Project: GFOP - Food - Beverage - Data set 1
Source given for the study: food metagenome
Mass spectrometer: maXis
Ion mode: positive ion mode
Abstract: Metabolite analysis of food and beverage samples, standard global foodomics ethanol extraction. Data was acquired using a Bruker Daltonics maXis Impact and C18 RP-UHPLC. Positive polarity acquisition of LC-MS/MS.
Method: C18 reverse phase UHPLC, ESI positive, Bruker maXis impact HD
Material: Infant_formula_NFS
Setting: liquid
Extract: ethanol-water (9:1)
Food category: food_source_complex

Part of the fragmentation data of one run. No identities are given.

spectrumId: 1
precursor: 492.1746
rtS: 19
mass_to_charge: [102.0549, 104.0529, 133.0311, 134.0357, 150.0581, 151.0610, 152.0548, 365.1060]
relInt: [4, 22, 36, 3, 100, 8, 5, 5]

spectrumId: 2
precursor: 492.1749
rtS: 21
mass_to_charge: [102.0549, 104.0527, 105.0549, 113.0349, 133.0315, 134.0335, 150.0582, 151.0607, 152.0539, 365.1031]
relInt: [4, 26, 2, 2, 38, 3, 100, 9, 4, 3]

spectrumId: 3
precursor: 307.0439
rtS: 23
mass_to_charge: [122.0709, 123.0706, 126.0376, 144.0470, 145.0491, 150.0599, 164.0815]
relInt: [100, 6, 3, 50, 3, 3, 66]

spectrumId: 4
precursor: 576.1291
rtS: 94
mass_to_charge: [105.0342, 180.0654, 192.0335, 202.0469, 210.0441, 218.0091, 224.0302, 228.0546, 236.0236, 237.0256, 254.0333, 255.0352, 272.0435, 273.0450, 277.0546, 327.1021, 328.1036, 345.1089, 353.0830, 358.0587, 371.0900, 383.0828, 397.0702, 397.1591, 398.0747, 415.0820, 416.0851, 417.0822, 433.0917, 453.0242, 471.0393]
relInt: [6, 7, 12, 3, 25, 7, 5, 29, 37, 3, 100, 8, 31, 4, 2, 17, 3, 24, 3, 6, 16, 8, 28, 3, 11, 72, 17, 3, 3, 3, 3]

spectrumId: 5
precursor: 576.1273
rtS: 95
mass_to_charge: [105.0340, 174.0231, 180.0636, 192.0358, 210.0441, 218.0123, 224.0305, 228.0535, 236.0230, 237.0358, 254.0336, 255.0351, 272.0435, 273.0403, 295.1019, 327.1023, 328.1021, 345.1136, 346.1148, 353.0800, 358.0606, 371.0926, 383.0753, 397.0707, 398.0691, 415.0816, 416.0857, 417.0795, 528.0712]
relInt: [9, 11, 6, 18, 39, 12, 8, 33, 36, 3, 100, 12, 45, 4, 3, 15, 5, 24, 8, 8, 4, 14, 6, 31, 9, 88, 20, 3, 4]

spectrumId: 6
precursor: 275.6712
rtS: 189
mass_to_charge: [70.0660, 72.0810, 86.0940, 91.0534, 97.0827, 112.0864, 113.0972, 115.0860, 119.0478, 136.0744, 137.0773, 138.0659, 143.0829, 157.1088, 158.0950, 180.1037, 185.1029, 188.1087, 197.1273, 233.1258, 239.1493, 240.1559, 256.1777]
relInt: [11, 14, 5, 11, 6, 18, 9, 10, 13, 100, 16, 8, 9, 7, 6, 9, 29, 5, 10, 9, 62, 10, 10]

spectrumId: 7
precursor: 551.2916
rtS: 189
mass_to_charge: [136.0724, 155.0901, 217.1195, 239.1517, 256.1761, 274.1875, 275.1490, 295.1653, 321.1537, 402.2100, 434.2415, 437.2512, 438.2567]
relInt: [39, 18, 47, 100, 16, 16, 14, 34, 13, 18, 34, 68, 17]

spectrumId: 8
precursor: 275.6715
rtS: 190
mass_to_charge: [70.0655, 72.0816, 86.0970, 91.0548, 97.0761, 98.0603, 99.0905, 107.0490, 112.0872, 114.0543, 115.0864, 118.0653, 119.0488, 125.0713, 132.1017, 136.0757, 137.0795, 138.0654, 140.0813, 143.0825, 157.1096, 158.0924, 169.1315, 175.1194, 180.1018, 185.1035, 186.1067, 188.1071, 197.1283, 222.1232, 233.1289, 239.1507, 240.1526, 256.1765, 258.1236, 260.1363]
relInt: [14, 10, 7, 14, 3, 3, 3, 4, 22, 3, 9, 2, 18, 3, 3, 100, 10, 4, 5, 6, 4, 2, 3, 6, 11, 24, 3, 4, 11, 5, 7, 70, 8, 8, 3, 3]

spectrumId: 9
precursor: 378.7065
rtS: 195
mass_to_charge: [172.0872, 173.0900, 200.0835, 216.0776, 243.0885, 244.0913, 359.1364, 377.1461]
relInt: [14, 2, 6, 12, 100, 10, 6, 40]

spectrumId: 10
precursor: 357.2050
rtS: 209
mass_to_charge: [70.0671, 72.0815, 91.0537, 112.0881, 115.0853, 118.0650, 119.0478, 136.0757, 137.0766, 140.0842, 147.0449, 175.1228, 180.1001, 185.1018, 233.1309, 235.1468, 239.1518, 240.1507, 256.1785, 260.1359, 274.1912, 275.1495, 295.1659, 321.1586, 338.1844]
relInt: [3, 2, 10, 6, 6, 3, 14, 100, 8, 2, 4, 2, 2, 5, 2, 6, 18, 2, 3, 2, 4, 10, 5, 5, 6]

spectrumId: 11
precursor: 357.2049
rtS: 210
mass_to_charge: [70.0642, 91.0534, 112.0861, 119.0503, 136.0767, 137.0789, 147.0454, 175.1208, 239.1502, 240.1472, 256.1779, 274.1911, 275.1508, 282.1568, 321.1534, 338.1869]
relInt: [4, 12, 7, 15, 100, 9, 11, 6, 13, 4, 5, 6, 11, 4, 8, 7]

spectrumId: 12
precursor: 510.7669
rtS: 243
mass_to_charge: [70.0658, 84.0827, 86.0979, 129.1032, 130.0668, 132.0849, 144.0817, 146.0616, 147.0638, 159.0950, 160.0966, 183.1521, 185.0949, 186.1232, 188.0725, 189.0744, 205.0991, 211.1448, 273.1570, 312.1685, 316.1327, 318.1821, 338.1816, 342.2195, 356.1976, 370.2106, 412.2203, 415.2348, 439.2377, 457.2465, 458.2442, 475.2604, 476.2600, 505.2519]
relInt: [6, 5, 3, 14, 5, 3, 5, 15, 4, 17, 3, 13, 6, 8, 100, 12, 27, 8, 6, 5, 5, 5, 6, 4, 6, 4, 5, 4, 4, 9, 3, 10, 4, 5]

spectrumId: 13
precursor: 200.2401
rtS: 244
mass_to_charge: [143.0745, 157.0904, 170.0983, 171.1043, 184.1159]
relInt: [23, 18, 100, 71, 5]

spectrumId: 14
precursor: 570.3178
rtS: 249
mass_to_charge: [70.0661, 84.0813, 86.0968, 127.0871, 129.1032, 130.0658, 136.0771, 159.0934, 175.0942, 203.0885, 216.1024, 226.1603, 233.1307, 235.1429, 239.1518, 252.1416, 256.1456, 260.1432, 261.1227, 284.1396, 285.1479, 385.1947, 402.2231, 405.7298, 406.2383, 434.2398, 437.2579, 451.2696, 484.2968, 495.2579, 499.2693, 512.2897, 513.2549, 513.2858, 516.2964, 550.3418]
relInt: [9, 14, 22, 22, 100, 9, 27, 11, 23, 8, 13, 14, 39, 9, 10, 8, 12, 15, 28, 22, 8, 12, 12, 10, 13, 12, 8, 8, 9, 14, 11, 15, 10, 10, 9, 17]

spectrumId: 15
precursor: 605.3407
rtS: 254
mass_to_charge: [129.0674, 136.0757, 157.1336, 171.0782, 172.0751, 181.0623, 186.0897, 188.1055, 199.0757, 216.0998, 217.1028, 233.1303, 234.1336, 235.1443, 239.1533, 242.1168, 259.1432, 261.1280, 269.1285, 270.1128, 287.1379, 288.1407, 295.1725, 355.1984, 360.1958, 372.2259, 400.2231, 402.2184, 405.7339, 406.2316, 434.2430, 451.2662, 499.2713, 500.2743, 516.2957, 550.3409]
relInt: [9, 6, 3, 5, 6, 3, 3, 8, 5, 100, 11, 17, 2, 3, 3, 8, 6, 18, 4, 4, 95, 14, 2, 8, 4, 5, 4, 4, 5, 4, 4, 3, 8, 2, 6, 4]

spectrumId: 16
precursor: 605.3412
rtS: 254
mass_to_charge: [70.0658, 74.0606, 86.0976, 129.0668, 136.0760, 171.0771, 172.0742, 181.0621, 186.0883, 188.1070, 199.0738, 216.0997, 217.1022, 233.1308, 234.1341, 235.1460, 239.1541, 242.1157, 254.1528, 259.1398, 261.1263, 262.1319, 269.1247, 270.1140, 287.1380, 288.1399, 295.1671, 355.2031, 360.1953, 372.2306, 402.2160, 405.7334, 434.2421, 451.2709, 499.2736, 516.3017]
relInt: [3, 5, 3, 9, 9, 7, 7, 4, 4, 10, 8, 100, 12, 22, 3, 4, 4, 7, 3, 4, 16, 5, 3, 2, 85, 9, 3, 7, 4, 4, 4, 6, 6, 6, 4, 7]

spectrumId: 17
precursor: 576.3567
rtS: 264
mass_to_charge: [70.0670, 72.0833, 86.0991, 120.0833, 127.0875, 155.0835, 169.1338, 183.1519, 185.1664, 186.1730, 213.1639, 214.1630, 217.1353, 229.1579, 230.1596, 254.1519, 270.1827, 313.6935, 336.2119, 342.2074, 393.2379, 394.2358, 410.2565, 411.2584, 413.2373, 441.7753, 467.2792, 470.2768, 510.8087, 526.8207, 527.3300]
relInt: [9, 6, 15, 3, 3, 12, 8, 5, 59, 6, 22, 4, 4, 100, 14, 4, 5, 4, 3, 5, 6, 3, 10, 5, 4, 5, 3, 3, 3, 3, 3]

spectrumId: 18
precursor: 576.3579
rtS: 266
mass_to_charge: [70.0671, 72.0815, 86.0975, 112.0893, 127.0884, 155.0839, 169.1379, 183.1495, 185.1672, 186.1721, 197.1269, 213.1626, 217.1315, 229.1572, 230.1587, 240.1616, 254.1536, 270.1857, 313.6952, 336.2050, 342.2059, 342.7068, 376.2297, 382.2594, 393.2263, 404.7294, 410.2563, 411.2599, 413.2409, 441.7693, 442.2714, 450.2535, 467.2806, 470.2765, 526.8295]
relInt: [10, 10, 17, 3, 8, 20, 7, 6, 56, 9, 4, 19, 4, 100, 13, 3, 4, 6, 4, 6, 5, 3, 4, 3, 7, 5, 16, 3, 4, 7, 4, 6, 6, 3, 3]

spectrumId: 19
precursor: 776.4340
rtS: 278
mass_to_charge: [70.0668, 101.0744, 110.0743, 197.1334, 202.1220, 209.0947, 230.1165, 245.1159, 246.1180, 296.2025, 314.1388, 331.1611, 342.1854, 355.1648, 395.2693, 398.2491, 455.2728, 496.3177, 555.3307, 583.3341, 584.3267, 608.3434, 626.3650, 627.3582, 707.4186, 708.4158, 725.4326, 726.4290]
relInt: [5, 7, 6, 9, 5, 9, 20, 100, 7, 18, 5, 12, 9, 10, 13, 6, 15, 5, 6, 30, 10, 10, 6, 6, 14, 7, 22, 7]

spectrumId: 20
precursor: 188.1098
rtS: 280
mass_to_charge: [130.0667, 144.0832, 145.0906, 146.0945, 173.0864]
relInt: [2, 11, 100, 7, 15]

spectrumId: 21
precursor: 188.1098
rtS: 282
mass_to_charge: [130.0673, 144.0834, 145.0906, 146.0932, 173.0861, 188.1094]
relInt: [3, 11, 100, 7, 15, 2]

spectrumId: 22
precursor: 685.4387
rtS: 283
mass_to_charge: [70.0654, 120.0826, 183.1528, 184.1548, 211.1472, 212.1497, 217.1359, 231.1736, 232.1803, 245.1330, 246.1307, 296.2443, 324.2329, 325.2365, 342.1861, 342.2448, 343.1928, 344.2576, 358.2203, 427.2767, 441.3124, 442.3197, 443.3137, 455.2760, 456.2771, 471.3039, 540.3597, 568.3556, 569.3615, 588.3829, 622.0392, 685.4380]
relInt: [6, 7, 72, 12, 100, 17, 44, 42, 5, 78, 14, 9, 52, 11, 28, 5, 7, 5, 14, 15, 97, 23, 5, 36, 21, 5, 7, 18, 13, 12, 6, 46]

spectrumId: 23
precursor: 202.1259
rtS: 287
mass_to_charge: [130.0697, 131.0732, 145.0899, 146.0986, 159.0707, 160.0768, 173.0852, 174.0942, 175.0960, 202.1250]
relInt: [4, 3, 12, 11, 7, 3, 8, 100, 11, 16]

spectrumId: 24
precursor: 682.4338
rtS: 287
mass_to_charge: [70.0685, 86.0983, 129.1042, 136.0793, 169.1367, 183.1508, 197.1313, 199.1831, 211.1467, 217.1353, 227.1778, 231.1716, 245.1319, 310.2141, 324.2326, 342.2443, 367.2358, 371.1927, 371.7011, 406.7123, 441.3171, 510.8098, 559.3432, 615.8741, 622.0378, 623.0424, 624.0491]
relInt: [10, 11, 8, 10, 36, 24, 25, 8, 33, 8, 6, 13, 14, 7, 25, 9, 6, 6, 6, 6, 26, 12, 6, 8, 100, 36, 7]

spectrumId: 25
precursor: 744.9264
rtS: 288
mass_to_charge: [70.0674, 155.0821, 169.1360, 170.1375, 183.1505, 197.1311, 217.1354, 229.1575, 230.1605, 241.0880, 255.0981, 310.1484, 310.2200, 338.1406, 339.1491, 367.2344, 391.2034, 393.2301, 409.2161, 410.2139, 410.2600, 437.2094, 438.2090, 441.7710, 527.3259, 550.2933, 551.2883, 607.3149, 624.8880, 625.3853, 625.8951, 683.4006, 686.4105, 687.4055, 711.4012, 712.4224]
relInt: [13, 6, 79, 5, 5, 20, 4, 100, 13, 5, 4, 5, 7, 53, 5, 4, 4, 3, 41, 8, 7, 54, 14, 3, 5, 11, 5, 4, 12, 11, 4, 5, 8, 4, 4, 4]

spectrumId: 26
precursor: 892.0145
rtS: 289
mass_to_charge: [136.0779, 137.0816, 169.1355, 181.1000, 183.1528, 197.1337, 198.1385, 211.1486, 227.1062, 258.1125, 264.1364, 275.1067, 292.1337, 293.1358, 310.2158, 326.1756, 342.2437, 343.2442, 404.1474, 410.2528, 421.1790, 422.1780, 518.2407, 615.8837, 616.3839, 617.2991, 681.4271, 681.9236, 682.4280, 730.3949, 731.3900, 745.9451, 746.9620, 825.9678, 826.4703, 892.0139]
relInt: [56, 7, 22, 32, 10, 23, 5, 17, 5, 16, 13, 18, 100, 15, 13, 5, 38, 5, 7, 5, 66, 14, 5, 6, 6, 9, 22, 23, 9, 12, 5, 6, 5, 7, 6, 72]

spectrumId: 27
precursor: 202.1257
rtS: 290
mass_to_charge: [131.0772, 133.0916, 145.0896, 146.0993, 159.0694, 174.0946, 175.0981, 202.1273]
relInt: [3, 3, 18, 6, 10, 100, 9, 16]

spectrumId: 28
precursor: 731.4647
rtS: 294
mass_to_charge: [70.0668, 86.0963, 169.1366, 170.1396, 183.1491, 197.1312, 198.1353, 211.1476, 231.1746, 310.2151, 311.2173, 324.2378, 367.2399, 388.7456, 404.7365, 441.3175, 461.2771, 496.8100, 510.8116, 511.3138, 517.8100, 545.3372, 559.3402, 559.8389, 560.3395, 560.8456, 601.8828, 602.3867, 615.8796, 616.3843, 616.8922, 672.4193, 672.9235, 673.4396, 711.3917, 731.4683]
relInt: [13, 6, 100, 8, 15, 66, 8, 19, 23, 22, 5, 7, 15, 8, 5, 14, 6, 8, 21, 15, 5, 7, 24, 19, 8, 5, 6, 5, 23, 25, 6, 10, 9, 5, 4, 37]

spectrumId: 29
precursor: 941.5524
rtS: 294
mass_to_charge: [136.0780, 169.1385, 181.0984, 183.1539, 197.1311, 211.1486, 231.1738, 258.1113, 264.1437, 275.1076, 292.1350, 293.1381, 310.2166, 324.2318, 404.1487, 421.1787, 422.1800, 441.3143, 442.3156, 518.2325, 615.8885, 617.3015, 672.4312, 730.3885, 730.9636, 731.4009, 731.4713, 731.9701, 787.4094, 825.9666, 826.4697, 826.9628, 827.4846, 882.5092, 883.0118, 941.5484]
relInt: [59, 16, 24, 12, 14, 16, 12, 16, 11, 17, 98, 11, 18, 14, 9, 80, 13, 24, 11, 10, 12, 22, 11, 28, 23, 11, 18, 15, 16, 17, 15, 8, 11, 13, 17, 100]

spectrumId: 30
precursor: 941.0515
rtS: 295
mass_to_charge: [136.0774, 169.1373, 181.1004, 183.1526, 197.1340, 211.1463, 231.1736, 258.1123, 264.1406, 275.1082, 292.1336, 293.1355, 310.2206, 324.2359, 338.1389, 404.1525, 421.1792, 422.1826, 441.3141, 442.3132, 615.8806, 616.3864, 617.3007, 730.3917, 730.9622, 731.3917, 731.4638, 731.9720, 787.4174, 795.9802, 825.9706, 826.4696, 882.5091, 883.0142, 883.5166, 941.0507]
relInt: [58, 19, 38, 11, 10, 10, 19, 15, 9, 20, 100, 16, 14, 9, 8, 16, 69, 20, 41, 10, 15, 9, 10, 27, 25, 10, 22, 11, 9, 8, 13, 19, 10, 15, 7, 68]
